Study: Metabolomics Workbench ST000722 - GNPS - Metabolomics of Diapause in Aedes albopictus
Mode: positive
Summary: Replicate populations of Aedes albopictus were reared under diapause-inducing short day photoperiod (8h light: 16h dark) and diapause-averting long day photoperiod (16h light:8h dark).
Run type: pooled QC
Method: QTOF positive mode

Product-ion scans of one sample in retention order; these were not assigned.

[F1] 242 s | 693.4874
Product m/z    Abund
414.272        1000
347.250        917
415.273        901
174.128        690
413.264        538
301.141        290
302.144        267
303.146        170
387.279        110
520.364        74
520.389        67
578.513        66
678.456        51

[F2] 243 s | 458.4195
Product m/z    Abund
458.420        1000
88.113         723
398.295        479
441.324        237
339.319        183
441.346        146
377.298        121
173.044        82
286.167        78
391.365        76
324.227        75
423.366        73
422.411        73
441.399        65

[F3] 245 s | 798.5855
Product m/z    Abund
391.285        1000
798.584        249
149.023        151
279.160        72
167.033        49
408.312        46
261.150        35

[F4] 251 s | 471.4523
Product m/z    Abund
471.454        1000
413.268        363
59.062         309
301.147        21
113.062        16
394.247        10
436.391        8

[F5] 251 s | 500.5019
Product m/z    Abund
500.495        1000
88.114         990
374.975        366
482.359        170
374.947        161
465.401        161
465.272        148
465.291        136
88.077         108
483.359        94
387.006        85
465.429        74
413.264        70
196.968        68

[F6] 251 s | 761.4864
Product m/z    Abund
761.484        1000
219.174        545
744.454        66
688.400        25
184.073        24
179.108        24
576.508        18

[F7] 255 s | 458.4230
Product m/z    Abund
458.421        1000
88.112         616
398.296        502
441.320        240
441.392        123
441.352        101
315.178        74
398.338        60
409.343        54
324.229        53
423.383        41
423.335        31
423.408        31
413.396        31

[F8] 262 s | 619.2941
Product m/z    Abund
619.295        1000
589.284        126
563.223        30
117.009        17
533.225        13
559.078        11
361.161        8
563.255        7

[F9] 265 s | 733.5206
Product m/z    Abund
560.401        1000
733.522        613
387.280        490
718.491        43
545.374        25

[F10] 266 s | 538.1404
Product m/z    Abund
223.063        1000
281.051        896
538.146        471
521.117        441
207.032        391
299.063        187
297.081        118
503.105        87
397.371        62
415.038        46
326.962        30
431.076        28
225.040        24
503.132        20

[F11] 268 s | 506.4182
Product m/z    Abund
506.421        1000
88.113         866
489.315        636
377.189        356
433.246        205
157.126        72
321.114        67
321.135        63
265.057        61
433.149        54
116.146        40
115.085        36
311.293        33
88.078         33

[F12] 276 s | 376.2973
Product m/z    Abund
376.301        1000
341.308        893
359.314        353
341.236        188
256.965        164
359.200        97
267.278        90
295.195        73
57.074         58
275.983        56
359.279        48
341.197        47
316.003        45
88.116         43
